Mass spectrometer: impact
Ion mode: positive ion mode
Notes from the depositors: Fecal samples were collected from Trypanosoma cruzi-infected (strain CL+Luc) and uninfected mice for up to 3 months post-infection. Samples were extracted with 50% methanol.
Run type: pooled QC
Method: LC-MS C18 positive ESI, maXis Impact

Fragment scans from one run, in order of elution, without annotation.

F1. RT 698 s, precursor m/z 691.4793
[689.466, 100],
[691.470, 77],
[688.965, 70],
[689.218, 51],
[117.096, 50],
[670.958, 50],
[409.278, 49],
[671.453, 47],
[496.334, 46],
[525.363, 45],
[447.293, 40],
[467.306, 35],
[438.294, 35],
[468.309, 34],
[563.378, 34],
[497.336, 32],
[671.216, 32],
[389.246, 31],
[157.130, 31],
[613.416, 31],
[505.336, 30],
[547.376, 29],
[583.900, 28],
[607.407, 27],
[650.439, 27],
[556.358, 26],
[526.362, 26],
[621.424, 26]

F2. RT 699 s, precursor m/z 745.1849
[745.186, 100],
[438.293, 7],
[467.314, 6],
[409.272, 5],
[496.334, 5],
[725.503, 5],
[447.296, 5],
[679.464, 5],
[737.507, 5],
[525.354, 5],
[725.841, 4],
[505.337, 4],
[554.376, 4],
[621.421, 4],
[380.251, 3],
[389.254, 3],
[467.816, 3],
[438.793, 3],
[563.380, 3],
[525.858, 3],
[496.836, 3],
[726.173, 3],
[117.096, 3],
[583.397, 3],
[186.129, 3],
[738.511, 2],
[409.774, 2],
[175.138, 2]

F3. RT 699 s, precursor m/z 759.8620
[759.861, 100],
[460.307, 4],
[438.292, 3],
[467.313, 3],
[496.337, 3],
[431.283, 3],
[489.326, 3],
[518.350, 3],
[409.270, 3],
[447.297, 3],
[117.097, 3],
[402.264, 3],
[547.368, 2],
[737.512, 2],
[525.357, 2],
[723.495, 2],
[679.460, 2],
[373.242, 2],
[554.377, 2],
[505.339, 2],
[433.284, 2],
[489.828, 2],
[389.259, 2],
[380.250, 2],
[547.872, 2],
[438.793, 2],
[549.365, 2],
[460.807, 2]

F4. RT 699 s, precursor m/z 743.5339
[740.512, 100],
[438.293, 82],
[467.314, 78],
[496.334, 73],
[409.270, 67],
[737.506, 57],
[679.467, 57],
[447.296, 56],
[505.339, 52],
[525.358, 52],
[740.846, 52],
[740.179, 47],
[621.423, 47],
[389.256, 42],
[496.838, 41],
[563.380, 40],
[380.251, 40],
[725.500, 38],
[467.813, 36],
[554.377, 36],
[117.096, 34],
[175.138, 33],
[725.838, 32],
[525.857, 31],
[409.773, 31],
[583.398, 29],
[740.252, 29],
[738.506, 28]

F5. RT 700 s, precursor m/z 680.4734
[677.414, 100],
[678.205, 67],
[677.958, 42],
[678.423, 41],
[678.710, 27],
[680.472, 25],
[678.964, 23],
[554.379, 22],
[117.095, 22],
[548.351, 20],
[677.716, 20],
[547.370, 20],
[409.276, 19],
[446.295, 19],
[467.315, 18],
[519.347, 18],
[569.383, 17],
[659.940, 16],
[591.394, 16],
[489.328, 15],
[438.798, 15],
[660.448, 15],
[496.338, 14],
[410.258, 14],
[438.291, 13],
[424.280, 13],
[186.129, 13],
[666.453, 13]

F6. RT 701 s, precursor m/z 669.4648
[667.449, 100],
[666.947, 80],
[667.195, 73],
[666.460, 69],
[666.208, 67],
[667.703, 49],
[665.959, 38],
[226.955, 31],
[666.705, 28],
[667.947, 23],
[431.283, 17],
[388.248, 16],
[541.358, 15],
[496.333, 15],
[158.968, 15],
[540.360, 14],
[555.367, 14],
[410.265, 14],
[511.345, 13],
[117.096, 13],
[133.089, 13],
[511.840, 13],
[577.376, 13],
[496.835, 12],
[380.247, 12],
[468.303, 12],
[504.335, 12],
[467.815, 12]

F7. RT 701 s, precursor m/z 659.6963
[659.698, 100],
[656.194, 34],
[656.447, 27],
[656.697, 15],
[656.942, 11],
[504.336, 4],
[657.198, 4],
[655.941, 4],
[540.360, 4],
[645.440, 3],
[525.353, 3],
[657.448, 3],
[395.251, 3],
[424.274, 3],
[651.424, 3],
[388.244, 3],
[613.904, 3],
[446.289, 3],
[598.904, 3],
[497.823, 3],
[644.943, 3],
[511.334, 3],
[453.302, 2],
[554.386, 2],
[410.265, 2],
[496.331, 2],
[468.299, 2],
[518.347, 2]

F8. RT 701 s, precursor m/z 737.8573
[467.313, 100],
[438.290, 82],
[496.333, 75],
[525.355, 62],
[447.298, 62],
[409.271, 61],
[679.462, 53],
[505.338, 52],
[175.138, 48],
[117.097, 48],
[389.255, 47],
[621.421, 47],
[563.378, 44],
[554.377, 38],
[467.816, 35],
[583.400, 33],
[186.129, 33],
[496.836, 32],
[380.250, 31],
[409.774, 30],
[99.085, 27],
[313.201, 26],
[735.461, 26],
[233.179, 24],
[438.795, 23],
[157.127, 23],
[351.227, 21],
[371.245, 19]

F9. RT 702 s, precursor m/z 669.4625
[667.446, 100],
[667.197, 95],
[666.458, 94],
[666.948, 93],
[666.205, 84],
[666.710, 49],
[667.699, 45],
[665.957, 40],
[226.955, 40],
[667.958, 24],
[667.113, 24],
[525.348, 24],
[446.288, 23],
[87.050, 21],
[592.884, 21],
[158.970, 21],
[496.335, 21],
[489.325, 20],
[490.326, 19],
[432.273, 19],
[505.330, 18],
[634.422, 17],
[577.371, 17],
[667.789, 17],
[482.318, 16],
[438.284, 16],
[475.307, 15],
[555.373, 15]

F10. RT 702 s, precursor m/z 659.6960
[659.695, 100],
[656.445, 23],
[656.192, 22],
[656.691, 15],
[656.940, 7],
[453.298, 5],
[655.938, 4],
[388.245, 3],
[657.437, 3],
[482.314, 3],
[497.324, 3],
[431.280, 3],
[117.097, 3],
[525.858, 3],
[540.865, 3],
[644.935, 3],
[526.346, 3],
[467.307, 3],
[158.970, 3],
[598.893, 3],
[424.275, 3],
[504.332, 2],
[409.267, 2],
[446.287, 2],
[226.954, 2],
[511.338, 2],
[468.303, 2],
[583.399, 2]

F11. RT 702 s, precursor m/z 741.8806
[467.312, 100],
[438.290, 98],
[496.332, 94],
[447.295, 76],
[409.270, 68],
[737.503, 68],
[525.355, 65],
[679.462, 61],
[505.337, 61],
[554.374, 57],
[380.249, 53],
[621.419, 51],
[563.377, 49],
[467.812, 46],
[117.096, 45],
[389.253, 44],
[525.852, 44],
[438.792, 42],
[583.398, 38],
[409.771, 37],
[175.137, 36],
[496.834, 35],
[186.129, 32],
[740.247, 31],
[554.874, 31],
[313.200, 30],
[351.229, 28],
[738.506, 27]

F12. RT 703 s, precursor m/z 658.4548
[656.193, 100],
[655.942, 72],
[656.442, 62],
[656.693, 46],
[656.941, 19],
[525.354, 12],
[409.274, 9],
[446.286, 9],
[562.374, 9],
[453.295, 8],
[117.099, 8],
[497.326, 8],
[468.300, 8],
[424.272, 7],
[447.295, 7],
[467.310, 7],
[431.284, 7],
[417.262, 7],
[445.279, 7],
[380.251, 7],
[438.794, 7],
[655.435, 6],
[569.386, 6],
[432.274, 6],
[389.258, 6],
[526.355, 6],
[637.412, 6],
[627.925, 6]

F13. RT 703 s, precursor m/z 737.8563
[467.311, 100],
[496.332, 94],
[438.290, 93],
[679.464, 84],
[447.295, 83],
[525.354, 79],
[117.096, 77],
[409.270, 77],
[505.336, 75],
[380.250, 74],
[175.137, 68],
[621.418, 64],
[563.380, 63],
[554.374, 59],
[389.256, 58],
[467.815, 44],
[186.128, 44],
[735.460, 41],
[583.398, 41],
[233.179, 41],
[438.794, 39],
[496.831, 37],
[157.126, 33],
[157.108, 31],
[371.244, 31],
[525.853, 29],
[448.301, 28],
[99.085, 27]

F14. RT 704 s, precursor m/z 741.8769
[496.331, 100],
[467.310, 99],
[438.288, 98],
[737.502, 87],
[409.268, 86],
[525.352, 82],
[447.295, 75],
[679.460, 66],
[554.372, 62],
[505.334, 62],
[380.247, 62],
[389.252, 58],
[621.417, 57],
[438.791, 54],
[563.376, 53],
[467.812, 52],
[583.394, 45],
[496.832, 45],
[740.245, 41],
[738.508, 39],
[525.855, 38],
[117.095, 37],
[409.770, 36],
[351.226, 35],
[554.877, 34],
[186.127, 33],
[680.462, 32],
[612.415, 30]

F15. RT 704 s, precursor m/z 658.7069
[656.194, 100],
[656.439, 93],
[655.937, 64],
[656.695, 36],
[656.952, 28],
[409.272, 19],
[525.354, 19],
[533.351, 18],
[424.274, 15],
[453.294, 15],
[410.265, 14],
[482.313, 13],
[447.290, 12],
[438.287, 12],
[512.337, 11],
[467.315, 11],
[496.332, 11],
[645.428, 11],
[424.771, 11],
[431.283, 11],
[482.808, 11],
[489.326, 11],
[497.326, 10],
[446.287, 10],
[81.037, 10],
[644.938, 10],
[541.353, 10],
[395.251, 10]

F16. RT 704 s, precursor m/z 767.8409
[745.180, 100],
[744.846, 92],
[745.514, 64],
[745.851, 38],
[764.520, 17],
[746.182, 14],
[764.188, 13],
[764.857, 9],
[765.519, 5],
[746.517, 4],
[765.193, 4],
[226.953, 4]

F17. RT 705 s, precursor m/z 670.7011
[670.700, 100],
[438.290, 4],
[667.445, 4],
[175.136, 3],
[667.782, 3],
[467.309, 3],
[496.326, 3],
[563.361, 3],
[409.269, 3],
[489.326, 3],
[505.328, 3],
[667.690, 3],
[460.305, 3],
[525.346, 3],
[512.326, 2],
[667.200, 2],
[133.090, 2],
[541.353, 2],
[117.097, 2],
[396.241, 2],
[612.414, 2],
[373.243, 2],
[447.273, 2],
[621.424, 2],
[431.280, 2],
[475.314, 2],
[99.086, 2],
[482.320, 2]

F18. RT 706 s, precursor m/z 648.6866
[648.688, 100],
[645.685, 23],
[645.430, 21],
[645.183, 19],
[646.923, 6],
[645.939, 6],
[646.429, 6],
[644.924, 5],
[496.334, 5],
[583.382, 3],
[621.418, 3],
[525.351, 3],
[446.280, 3],
[569.378, 3],
[351.228, 3],
[395.249, 3],
[605.410, 3],
[490.311, 3],
[554.374, 3],
[646.192, 2],
[417.257, 2],
[226.953, 2],
[511.847, 2],
[444.286, 2],
[475.312, 2],
[576.393, 2],
[634.179, 2],
[446.784, 2]

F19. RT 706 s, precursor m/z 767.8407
[745.179, 100],
[744.845, 90],
[745.512, 70],
[745.847, 31],
[764.523, 25],
[764.859, 23],
[764.186, 21],
[746.185, 15],
[765.193, 10],
[765.519, 7],
[226.954, 5],
[746.514, 5]

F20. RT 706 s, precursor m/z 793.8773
[793.876, 100],
[744.845, 15],
[745.177, 14],
[745.511, 9],
[774.538, 4],
[424.276, 4],
[745.848, 4],
[482.313, 4],
[511.337, 4],
[453.294, 3],
[511.839, 3],
[467.309, 3],
[774.193, 3],
[569.374, 3],
[117.095, 3],
[438.290, 3],
[737.494, 3],
[175.137, 3],
[395.252, 3],
[627.413, 3],
[746.180, 2],
[496.331, 2],
[366.229, 2],
[453.797, 2],
[409.265, 2],
[447.296, 2],
[431.283, 2],
[233.178, 2]

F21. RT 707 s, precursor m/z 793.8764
[793.878, 100],
[744.845, 14],
[745.179, 13],
[745.514, 11],
[540.359, 5],
[453.294, 4],
[467.308, 4],
[745.844, 4],
[438.286, 4],
[767.511, 3],
[424.275, 3],
[511.333, 3],
[409.268, 3],
[679.461, 3],
[482.815, 3],
[496.334, 3],
[157.127, 3],
[467.805, 3],
[389.252, 2],
[598.898, 2],
[117.096, 2],
[424.780, 2],
[598.395, 2],
[774.533, 2],
[477.307, 2],
[395.247, 2],
[172.112, 2],
[511.838, 2]

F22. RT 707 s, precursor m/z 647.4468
[645.182, 100],
[644.931, 78],
[645.433, 65],
[645.681, 29],
[645.938, 26],
[438.286, 13],
[467.820, 12],
[496.328, 11],
[467.306, 10],
[389.251, 9],
[637.417, 9],
[133.091, 8],
[438.794, 8],
[525.359, 7],
[460.308, 7],
[373.231, 7],
[525.855, 7],
[554.369, 7],
[417.270, 7],
[459.293, 7]

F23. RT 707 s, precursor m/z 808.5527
[808.553, 100],
[745.179, 6],
[759.846, 5],
[475.306, 4],
[438.287, 4],
[504.328, 4],
[744.849, 4],
[467.310, 4],
[446.285, 3],
[759.521, 3],
[745.521, 3],
[525.353, 3],
[453.297, 3],
[157.124, 3],
[760.182, 3],
[533.850, 3],
[679.456, 2],
[504.834, 2],
[563.377, 2],
[460.306, 2],
[621.419, 2],
[795.544, 2],
[313.201, 2],
[417.260, 2],
[737.496, 2],
[695.458, 2],
[496.834, 2],
[233.178, 2]

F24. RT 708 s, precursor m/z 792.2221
[745.178, 100],
[744.846, 95],
[745.513, 67],
[482.316, 32],
[453.297, 29],
[438.287, 27],
[789.200, 27],
[569.379, 26],
[424.273, 26],
[745.842, 26],
[467.313, 25],
[419.264, 22],
[788.867, 22],
[789.538, 19],
[511.330, 19],
[621.415, 18],
[709.464, 18],
[737.503, 17],
[313.200, 16],
[453.796, 16],
[477.303, 16],
[175.134, 16],
[505.332, 15],
[679.465, 15],
[746.182, 15],
[767.507, 15],
[157.109, 15],
[583.394, 15]

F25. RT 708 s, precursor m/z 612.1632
[612.162, 100],
[87.050, 5],
[380.248, 4]

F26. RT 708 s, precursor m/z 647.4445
[645.179, 100],
[645.432, 93],
[644.930, 56],
[645.681, 45],
[645.933, 25],
[496.334, 20],
[467.810, 19],
[569.377, 18],
[577.382, 16],
[424.268, 15],
[409.270, 15],
[519.330, 15],
[467.303, 14],
[540.356, 14],
[475.314, 14],
[417.262, 14],
[554.368, 13],
[402.252, 13],
[117.094, 13],
[576.887, 12],
[490.319, 11],
[583.388, 11],
[548.858, 11],
[576.369, 11],
[460.302, 11]

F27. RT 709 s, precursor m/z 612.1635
[612.161, 100],
[591.397, 7],
[87.051, 5],
[158.970, 5],
[438.288, 5],
[409.261, 4]

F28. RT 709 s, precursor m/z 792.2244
[745.176, 100],
[744.846, 72],
[745.514, 54],
[496.332, 42],
[438.291, 39],
[453.290, 34],
[117.096, 33],
[409.266, 32],
[789.537, 32],
[745.851, 32],
[511.335, 31],
[482.314, 30],
[540.358, 26],
[395.255, 25],
[788.868, 24],
[767.520, 24],
[709.463, 24],
[424.273, 23],
[679.469, 23],
[447.290, 22],
[569.375, 20],
[389.250, 20],
[651.423, 20],
[175.135, 19],
[361.221, 19],
[598.393, 19],
[453.793, 18],
[505.337, 18]

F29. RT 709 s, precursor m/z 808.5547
[808.553, 100],
[417.268, 4],
[533.352, 4],
[759.516, 4],
[744.848, 4],
[496.333, 4],
[117.095, 3],
[745.174, 3],
[446.283, 3],
[525.348, 3],
[591.391, 3],
[467.304, 3],
[745.519, 3],
[438.286, 3],
[504.828, 3],
[759.856, 2],
[760.183, 2],
[504.323, 2],
[475.307, 2],
[467.806, 2],
[562.365, 2],
[380.250, 2],
[737.500, 2],
[447.298, 2],
[554.369, 2],
[540.356, 2],
[533.851, 2],
[389.253, 2]

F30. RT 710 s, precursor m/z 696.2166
[696.216, 100],
[692.963, 80],
[692.713, 60],
[693.213, 56],
[693.461, 29],
[681.456, 21],
[681.704, 21],
[692.460, 19],
[693.715, 18],
[681.954, 13],
[226.954, 10],
[693.971, 8],
[526.339, 6],
[439.285, 6],
[467.308, 6],
[533.341, 5],
[682.452, 5],
[584.376, 5],
[497.329, 5],
[659.699, 5],
[641.430, 5],
[447.293, 5],
[694.216, 5],
[555.369, 5],
[475.309, 5],
[496.338, 5],
[504.327, 5],
[117.095, 5]

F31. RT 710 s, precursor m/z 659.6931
[659.693, 100],
[438.287, 4],
[554.374, 3],
[656.440, 3],
[467.307, 3],
[483.311, 3],
[525.352, 3],
[548.356, 3],
[496.830, 2],
[409.270, 2],
[583.395, 2],
[410.258, 2],
[380.243, 2],
[117.095, 2],
[409.768, 2],
[460.298, 2],
[570.370, 2],
[656.183, 2],
[425.269, 2],
[612.913, 2],
[518.842, 2],
[431.282, 2],
[373.241, 2],
[583.893, 2],
[467.812, 2],
[519.333, 2],
[374.234, 2],
[446.290, 2]

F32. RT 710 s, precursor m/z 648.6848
[648.686, 100],
[646.429, 5],
[646.929, 4],
[645.431, 4],
[645.182, 3],
[496.330, 3],
[645.685, 3],
[467.308, 3],
[489.320, 3],
[525.354, 2],
[438.288, 2],
[554.372, 2],
[583.391, 2],
[380.247, 2],
[548.356, 2],
[490.819, 2],
[117.095, 2],
[409.268, 2],
[505.336, 2],
[569.379, 2],
[645.946, 2],
[431.278, 2],
[547.355, 2],
[490.314, 2],
[432.267, 2],
[402.250, 2],
[460.299, 2],
[606.399, 2]

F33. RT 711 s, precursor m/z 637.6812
[637.680, 100],
[226.954, 26],
[634.428, 25],
[634.177, 21],
[158.968, 15],
[634.677, 11],
[634.924, 7],
[438.290, 5],
[554.374, 5],
[633.926, 4],
[90.981, 4],
[362.929, 3],
[635.419, 3],
[467.304, 3],
[613.413, 3],
[447.289, 3],
[298.975, 3],
[555.372, 3],
[634.527, 3],
[87.051, 2],
[496.829, 2],
[395.259, 2],
[496.328, 2],
[583.370, 2],
[525.351, 2],
[133.092, 2],
[617.416, 2]

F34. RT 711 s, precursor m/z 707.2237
[707.224, 100],
[703.971, 19],
[703.720, 16],
[704.222, 11],
[704.471, 11],
[692.459, 7],
[705.465, 6],
[704.973, 6],
[692.965, 5],
[692.716, 5],
[562.368, 5],
[695.472, 4],
[489.321, 4],
[693.217, 4],
[613.406, 4],
[388.247, 4],
[432.274, 4],
[226.955, 4],
[490.310, 4],
[703.463, 4],
[693.460, 3],
[467.314, 3],
[540.349, 3],
[403.253, 3],
[670.706, 3],
[460.298, 3],
[591.394, 3],
[461.289, 3]

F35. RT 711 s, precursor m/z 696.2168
[696.216, 100],
[692.961, 45],
[692.714, 43],
[693.217, 34],
[693.462, 17],
[692.456, 11],
[681.956, 11],
[681.706, 10],
[681.455, 8],
[659.694, 7],
[682.202, 6],
[659.946, 5],
[525.350, 5],
[562.365, 5],
[438.291, 5],
[613.401, 4],
[693.712, 4],
[533.350, 4],
[453.299, 4],
[226.954, 4],
[468.302, 4],
[115.081, 4],
[555.358, 3],
[497.319, 3],
[431.274, 3],
[377.217, 3],
[417.267, 3],
[504.322, 3]

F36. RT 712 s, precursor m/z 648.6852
[648.687, 100],
[646.429, 5],
[467.310, 4],
[461.291, 4],
[646.928, 3],
[409.267, 3],
[525.351, 3],
[554.373, 3],
[645.438, 3],
[645.679, 3],
[490.310, 2],
[460.302, 2],
[402.260, 2],
[403.256, 2],
[496.333, 2],
[482.315, 2],
[496.830, 2],
[583.393, 2],
[453.296, 2],
[577.383, 2],
[431.280, 2],
[438.286, 2],
[519.837, 2],
[438.789, 2],
[489.323, 2],
[525.855, 2],
[569.880, 2],
[548.352, 2]

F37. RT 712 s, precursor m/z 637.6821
[637.681, 100],
[226.954, 20],
[634.426, 13],
[634.174, 10],
[158.968, 8],
[634.680, 7],
[496.328, 6],
[634.922, 5],
[90.983, 4],
[467.312, 4],
[453.299, 3],
[410.254, 3],
[583.396, 3],
[605.908, 3],
[555.368, 3],
[431.288, 3],
[117.096, 3],
[331.207, 3],
[633.928, 3],
[468.298, 3],
[381.254, 2],
[525.853, 2],
[497.318, 2],
[87.052, 2],
[583.893, 2],
[362.929, 2],
[505.339, 2],
[439.287, 2]

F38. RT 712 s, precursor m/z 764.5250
[764.525, 100],
[745.179, 43],
[744.846, 41],
[745.515, 32],
[745.849, 12],
[760.858, 10],
[467.310, 7],
[409.269, 7],
[496.327, 7],
[438.287, 6],
[737.496, 5],
[746.185, 5],
[554.370, 5],
[761.187, 4],
[496.835, 4],
[679.457, 4],
[447.294, 4],
[380.248, 4],
[505.328, 4],
[525.352, 4],
[389.252, 3],
[186.131, 3],
[762.508, 3],
[409.766, 3],
[760.532, 3],
[525.849, 3],
[563.373, 3],
[621.411, 3]

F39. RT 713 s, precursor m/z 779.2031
[779.201, 100],
[431.280, 5],
[438.289, 5],
[759.856, 4],
[467.308, 4],
[760.193, 4],
[759.518, 4],
[525.352, 4],
[460.297, 4],
[496.332, 3],
[402.256, 3],
[489.321, 3],
[525.852, 3],
[380.247, 3],
[117.095, 3],
[433.274, 3],
[679.462, 3],
[554.373, 3],
[612.411, 3],
[563.371, 2],
[409.265, 2],
[438.792, 2],
[547.363, 2],
[576.388, 2],
[489.826, 2],
[186.130, 2],
[447.295, 2],
[351.231, 2]

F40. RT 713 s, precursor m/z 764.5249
[764.526, 100],
[745.178, 35],
[744.845, 29],
[745.514, 24],
[745.849, 10],
[467.309, 7],
[438.290, 7],
[496.331, 6],
[409.268, 5],
[525.352, 5],
[496.833, 5],
[447.295, 4],
[760.859, 4],
[737.499, 4],
[679.457, 4],
[621.420, 4],
[380.246, 4],
[467.811, 4],
[505.337, 4],
[117.096, 3],
[389.254, 3],
[554.369, 3],
[583.892, 3],
[525.850, 3],
[583.392, 3],
[563.369, 3],
[554.874, 3],
[746.176, 3]

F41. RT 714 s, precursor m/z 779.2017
[779.201, 100],
[467.311, 5],
[759.516, 4],
[460.299, 4],
[431.283, 4],
[547.362, 3],
[737.495, 3],
[402.259, 3],
[759.855, 3],
[460.809, 3],
[375.233, 3],
[433.276, 3],
[518.343, 3],
[447.291, 3],
[186.128, 3],
[496.334, 2],
[525.344, 2],
[117.096, 2],
[467.809, 2],
[496.832, 2],
[489.825, 2],
[576.383, 2],
[554.375, 2],
[409.269, 2],
[576.892, 2],
[760.517, 2],
[679.456, 2],
[373.242, 2]

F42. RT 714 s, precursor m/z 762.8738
[759.854, 100],
[759.521, 71],
[760.187, 66],
[745.178, 38],
[760.525, 35],
[744.844, 31],
[745.511, 17],
[438.288, 15],
[760.854, 13],
[467.310, 11],
[496.333, 11],
[525.352, 11],
[447.294, 9],
[745.848, 9],
[505.335, 8],
[679.459, 8],
[621.418, 7],
[117.095, 7],
[409.267, 7],
[737.498, 7],
[563.373, 7],
[467.812, 6],
[389.249, 6],
[554.373, 6],
[175.136, 6],
[380.245, 6],
[186.129, 5],
[496.831, 5]

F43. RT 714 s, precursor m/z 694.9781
[692.713, 100],
[692.964, 79],
[692.463, 62],
[693.214, 38],
[691.725, 31],
[691.977, 27],
[693.461, 24],
[692.217, 22],
[691.465, 22],
[694.982, 19],
[226.956, 16],
[467.308, 12],
[133.089, 12],
[438.293, 11],
[681.705, 11],
[409.271, 10],
[642.435, 10],
[680.464, 10],
[460.301, 9],
[659.946, 9],
[663.437, 9],
[681.951, 9],
[117.095, 9],
[681.460, 9],
[591.387, 9],
[447.288, 8],
[682.455, 8],
[526.343, 7]

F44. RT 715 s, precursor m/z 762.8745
[759.853, 100],
[759.520, 63],
[760.187, 57],
[745.181, 44],
[744.845, 36],
[760.526, 35],
[467.308, 24],
[496.329, 21],
[745.512, 21],
[409.267, 15],
[438.288, 15],
[737.502, 14],
[525.349, 14],
[679.457, 13],
[447.293, 11],
[380.247, 11],
[563.375, 11],
[760.857, 10],
[467.809, 10],
[175.136, 10],
[621.418, 9],
[389.255, 9],
[117.096, 9],
[496.834, 9],
[438.794, 9],
[351.228, 8],
[745.850, 8],
[525.857, 8]

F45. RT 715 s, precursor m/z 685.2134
[685.211, 100],
[681.705, 41],
[681.959, 38],
[682.211, 23],
[682.457, 16],
[670.698, 9],
[670.451, 9],
[504.330, 7],
[681.458, 6],
[670.945, 5],
[133.090, 5],
[671.202, 5],
[475.309, 4],
[526.838, 4],
[683.450, 4],
[417.266, 4],
[402.260, 4],
[682.140, 4],
[496.329, 4],
[157.125, 4],
[446.281, 3],
[533.344, 3],
[468.300, 3],
[562.361, 3],
[175.138, 3],
[497.324, 3],
[648.688, 3],
[313.199, 3]

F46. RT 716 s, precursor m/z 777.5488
[489.321, 100],
[409.267, 87],
[467.306, 80],
[737.501, 77],
[518.341, 74],
[496.328, 71],
[460.299, 71],
[438.288, 70],
[774.534, 69],
[431.281, 68],
[117.096, 62],
[402.259, 54],
[679.455, 54],
[505.334, 52],
[547.363, 51],
[723.485, 51],
[759.513, 50],
[774.192, 46],
[774.866, 46],
[583.396, 45],
[563.374, 43],
[380.247, 43],
[460.801, 42],
[447.290, 41],
[389.249, 41],
[607.404, 39],
[665.439, 39],
[775.194, 39]

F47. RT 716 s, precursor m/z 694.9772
[692.715, 100],
[692.464, 87],
[692.965, 72],
[693.217, 45],
[691.972, 39],
[691.723, 37],
[691.466, 30],
[681.450, 26],
[409.268, 23],
[693.461, 22],
[694.979, 19],
[681.707, 17],
[467.308, 16],
[468.298, 15],
[226.957, 15],
[447.293, 15],
[461.289, 15],
[692.217, 14],
[99.083, 14],
[584.395, 13],
[511.337, 13],
[519.337, 12],
[431.280, 11],
[540.357, 11],
[504.325, 11],
[671.455, 11],
[393.207, 11],
[497.323, 11]

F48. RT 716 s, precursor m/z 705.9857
[226.953, 100],
[685.462, 54],
[703.234, 47],
[703.719, 38],
[704.467, 36],
[702.725, 28],
[158.969, 28],
[702.479, 26],
[703.477, 26],
[685.202, 25],
[685.968, 24],
[702.988, 24],
[703.965, 23],
[685.709, 23],
[704.219, 21],
[389.248, 20],
[612.412, 20],
[447.290, 19],
[409.266, 18],
[461.294, 17],
[563.365, 16],
[362.928, 14],
[505.328, 14],
[460.297, 14],
[417.259, 14],
[670.438, 13],
[117.094, 13],
[439.272, 13]

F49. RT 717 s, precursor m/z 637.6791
[637.680, 100],
[226.953, 15],
[158.968, 5],
[554.373, 4],
[439.282, 4],
[438.289, 3],
[496.330, 3],
[409.271, 3],
[90.982, 3],
[634.428, 3],
[402.259, 2],
[634.680, 2],
[634.172, 2],
[333.189, 2],
[553.371, 2],
[496.835, 2],
[87.048, 2],
[583.884, 2],
[453.293, 2],
[525.857, 2],
[562.372, 2],
[623.400, 2],
[583.391, 2],
[410.257, 2],
[555.362, 2],
[467.307, 2],
[475.305, 1],
[525.354, 1]

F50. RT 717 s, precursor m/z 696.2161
[696.216, 100],
[692.967, 11],
[693.466, 8],
[692.714, 8],
[693.215, 5],
[692.460, 5],
[117.095, 4],
[496.325, 4],
[438.286, 4],
[467.311, 4],
[681.453, 4],
[584.393, 4],
[518.344, 3],
[409.265, 3],
[453.288, 3],
[547.357, 3],
[158.965, 3],
[525.353, 3],
[519.333, 3],
[431.276, 3],
[99.085, 3],
[496.835, 3],
[548.347, 3],
[432.274, 3],
[468.303, 3],
[313.201, 3],
[681.700, 3],
[389.259, 3]

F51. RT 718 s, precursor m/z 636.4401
[226.954, 100],
[634.429, 35],
[158.968, 29],
[634.169, 23],
[555.371, 20],
[438.289, 20],
[633.415, 20],
[633.929, 19],
[467.308, 18],
[525.349, 18],
[497.332, 17],
[621.411, 15],
[468.803, 15],
[554.864, 15],
[468.296, 13],
[380.246, 12],
[409.268, 12],
[313.201, 12],
[554.374, 12],
[496.327, 12],
[525.849, 12],
[90.980, 11],
[634.667, 11],
[583.387, 11],
[489.324, 10],
[439.288, 9],
[117.095, 9],
[496.830, 9]
